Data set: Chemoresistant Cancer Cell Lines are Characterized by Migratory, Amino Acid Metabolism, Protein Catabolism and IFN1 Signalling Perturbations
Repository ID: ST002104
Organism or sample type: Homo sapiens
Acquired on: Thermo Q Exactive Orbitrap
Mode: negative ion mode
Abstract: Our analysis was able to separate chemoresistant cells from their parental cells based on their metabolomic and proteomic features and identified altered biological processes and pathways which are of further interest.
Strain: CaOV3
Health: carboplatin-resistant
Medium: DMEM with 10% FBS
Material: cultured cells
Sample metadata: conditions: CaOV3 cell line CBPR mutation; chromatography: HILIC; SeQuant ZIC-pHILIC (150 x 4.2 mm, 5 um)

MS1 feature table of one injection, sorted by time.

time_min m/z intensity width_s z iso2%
9.31 287.0317 6.6e5 8 - -
9.33 142.0507 1.8e6 20 - -
9.33 200.9839 9.2e5 13 - -
9.34 487.3046 3.0e6 15 1 34
9.34 191.9836 2.6e6 12 - -
9.34 307.8479 7.7e5 17 - -
9.34 300.8800 6.8e5 14 - -
9.34 298.8822 6.1e5 13 - -
9.36 211.9474 1.7e6 15 - -
9.36 193.9817 1.3e6 12 - -
9.36 309.8456 1.2e6 15 - -
9.37 216.0872 1.1e6 23 - -
9.40 188.9389 6.3e5 29 - -
9.42 293.1431 2.2e6 31 1 -
9.42 185.1053 7.5e5 15 - -
9.43 618.3528 9.4e5 15 - -
9.43 159.0295 6.4e5 13 - -
9.45 585.2030 2.2e6 72 1 -
9.45 314.1215 7.8e5 24 - -
9.48 330.6617 2.2e6 13 - -
9.48 187.8661 1.2e6 129 - -
9.48 589.1984 1.1e6 53 - -
9.49 214.7976 3.2e6 13 - -
9.49 587.2005 2.6e6 52 - -
9.49 332.6592 2.6e6 14 - -
9.51 334.6569 1.4e6 14 - -
9.52 89.0182 7.2e5 6 - -
9.52 336.6545 6.5e5 13 - -
9.54 103.0398 2.1e6 31 - -
9.54 91.0283 9.3e5 5 - -
9.55 90.0275 4.5e6 8 - -
9.55 410.0865 8.7e5 9 - -
9.55 353.0534 7.8e5 29 - -
9.58 371.2178 4.6e6 34 1 -
9.58 514.3245 2.9e6 50 1 -
9.58 740.4941 1.4e6 33 - -
9.58 425.1193 1.1e6 9 - -
9.58 452.3314 9.7e5 47 - -
9.58 313.7333 7.6e5 61 - -
9.58 112.0231 7.3e5 13 - -
9.58 134.8542 6.7e5 16 - -
9.60 201.0572 6.6e5 20 - -
9.60 199.0720 5.9e5 27 - -
9.61 279.0385 1.7e6 12 - -
9.61 202.1081 9.7e5 23 - -
9.61 164.1004 6.7e5 7 - -
9.61 404.1298 5.8e5 13 - -
9.63 138.8598 3.9e6 39 - -
9.63 306.0574 2.6e6 12 - -
9.63 713.4723 8.6e5 25 - -
9.64 536.2085 1.4e6 12 - -
9.64 327.0439 6.9e5 14 - -
9.64 224.8014 6.9e5 35 - -
9.66 165.0690 1.0e6 7 - -
9.66 244.0652 8.8e5 11 - -
9.66 265.0436 7.6e5 11 - -
9.66 243.9934 6.5e5 13 - -
9.67 261.9697 4.1e6 16 1 81
9.67 351.1318 1.4e6 9 - -
9.67 329.1500 1.0e6 11 - -
9.67 281.0354 7.2e5 11 - -
9.67 226.7990 5.7e5 13 - -
9.69 147.0448 4.0e6 14 1 -
9.69 345.0663 1.5e6 10 - -
9.69 341.0791 9.7e5 14 - -
9.69 246.0020 7.6e5 16 - -
9.69 350.9023 6.3e5 11 - -
9.69 616.4063 5.8e5 14 - -
9.69 245.9911 5.7e5 14 - -
9.70 204.0637 2.6e6 14 1 -
9.70 174.0985 2.2e6 15 - -
9.70 333.0932 8.1e5 12 - -
9.70 518.1322 7.7e5 12 - -
9.70 474.0465 7.3e5 12 - -
9.70 352.8999 6.9e5 15 - -
9.70 347.0642 6.9e5 12 - -
9.70 134.8763 6.8e5 9 - -
9.70 390.1571 6.3e5 19 - -
9.70 340.9602 6.0e5 14 - -
9.70 134.8544 6.0e5 9 - -
9.70 555.1423 5.6e5 9 - -
9.70 265.9649 5.6e5 16 - -
9.72 248.0534 1.8e6 14 - -
9.72 391.0653 7.6e5 11 - -
9.73 244.0048 1.7e6 14 - -
9.73 741.4969 6.6e5 22 - -
9.75 229.7905 7.6e5 38 - -
9.75 315.0959 7.0e5 12 - -
9.76 89.0124 1.1e6 5 - -
9.76 254.1028 8.6e5 16 - -
9.78 301.0560 8.2e5 15 - -
9.79 245.0773 1.2e6 11 - -
9.79 374.1202 1.2e6 10 - -
9.81 258.0785 1.2e6 13 - -
9.81 176.0713 1.1e6 68 - -
9.82 586.2065 6.2e5 15 - -
9.84 89.0184 3.4e6 14 - -
9.85 89.0340 3.9e6 7 - -
9.85 806.5381 7.3e5 15 - -
9.87 580.3710 1.4e6 28 1 -
9.87 389.6909 5.7e5 9 - -
9.88 187.0239 9.6e5 6 - -
9.88 323.6939 6.3e5 16 - -
9.90 89.0188 4.3e6 14 - -
9.90 334.6569 2.5e6 14 - -
9.91 214.7976 3.7e6 22 - -
9.91 216.7951 2.7e6 20 - -
9.91 212.7999 2.6e6 23 - -
9.91 128.0250 1.6e6 15 - -
9.91 336.6544 1.1e6 21 - -
9.91 187.0139 8.0e5 13 - -
9.91 321.6960 6.8e5 24 - -
9.91 346.8214 5.9e5 11 - -
9.91 453.7201 5.8e5 24 - -
9.93 218.7925 5.8e5 17 - -
9.94 332.6593 4.2e6 17 - -
9.94 639.3778 1.9e6 22 1 -
9.96 257.8890 1.7e6 36 - -
9.96 323.8318 6.0e5 8 - -
9.98 238.7559 3.4e6 31 - -
9.98 330.6617 3.3e6 17 - -
9.99 328.6641 1.4e6 16 - -
9.99 130.0920 6.7e5 15 - -
10.01 368.7832 2.9e6 46 - -
10.01 325.8294 9.0e5 18 - -
10.01 89.0014 7.7e5 14 - -
10.05 89.0127 4.0e6 4 - -
10.05 284.9399 1.9e6 24 1 61
10.05 315.7312 9.0e5 5 - -
10.07 364.7874 2.9e6 48 - -
10.07 129.0324 1.5e6 27 - -
10.07 348.8196 8.4e5 34 - -
10.08 316.8637 9.3e5 22 - -
10.08 405.7963 7.2e5 15 - -
10.10 187.0135 1.5e6 5 - -
10.10 115.0397 5.8e5 14 - -
10.11 370.7809 9.5e5 21 - -
10.13 366.7853 4.2e6 50 - -
10.13 535.2889 2.5e6 19 - -
10.13 207.9672 7.3e5 25 - -
10.13 452.0659 6.8e5 11 - -
10.14 146.0456 3.5e6 17 - -
10.14 314.8658 8.6e5 23 - -
10.14 390.1330 8.0e5 7 - -
10.16 266.8891 2.2e6 29 - -
10.16 455.7182 1.2e6 45 - -
10.17 115.0201 4.1e6 41 - -
10.17 89.0445 1.3e6 14 - -
10.17 430.0831 7.2e5 18 - -
10.19 89.0386 1.2e6 5 - -
10.19 114.0240 1.1e6 17 - -
10.20 761.4581 1.1e6 16 - -
10.20 126.9976 7.4e5 24 - -
10.20 128.0717 5.8e5 8 - -
10.22 91.0398 2.2e6 13 - -
10.22 219.0774 1.7e6 14 - -
10.22 418.8426 1.6e6 26 - -
10.22 162.9596 1.2e6 12 - -
10.22 536.2931 9.0e5 16 - -
10.25 188.0603 3.8e6 12 - -
10.25 333.9069 1.7e6 13 - -
10.25 210.0106 6.7e5 6 - -
10.26 190.0606 1.0e6 11 - -
10.26 221.7888 1.0e6 23 - -
10.26 229.7906 9.8e5 19 - -
10.26 131.0848 7.7e5 9 - -
10.28 125.0008 2.6e6 24 - -
10.28 420.8405 2.3e6 29 - -
10.28 170.0794 1.8e6 12 - -
10.28 227.9853 1.7e6 9 - -
10.28 133.0309 9.1e5 8 - -
10.28 224.8012 5.5e5 9 - -
10.29 137.1041 3.3e6 12 - -
10.29 227.0045 2.4e6 10 - -
10.29 412.1269 2.0e6 10 - -
10.29 188.9201 2.0e6 36 - -
10.29 229.9829 1.3e6 11 - -
10.29 214.0693 1.1e6 10 - -
10.29 291.1809 1.0e6 24 - -
10.29 233.9780 9.6e5 13 - -
10.29 281.1113 9.5e5 10 - -
10.29 537.2876 9.2e5 14 - -
10.29 406.0770 8.5e5 9 - -
10.31 217.0824 3.5e6 16 - -
10.31 188.9389 2.0e6 14 - -
10.31 130.0971 1.9e6 5 - -
10.31 89.0392 1.8e6 5 - -
10.31 184.9675 1.7e6 19 - -
10.31 240.9776 1.1e6 15 - -
10.32 220.1186 2.3e6 11 - -
10.32 268.8876 1.8e6 35 - -
10.32 422.8393 1.1e6 23 - -
10.32 168.9563 8.9e5 34 - -
10.34 310.0962 2.6e6 14 - -
10.35 221.0117 2.3e6 16 - -
10.35 89.4503 1.3e6 7 - -
10.35 114.0240 9.1e5 7 - -
10.37 173.0063 3.0e6 19 - -
10.37 179.9550 2.8e6 31 - -
10.37 88.6008 1.5e6 10 - -
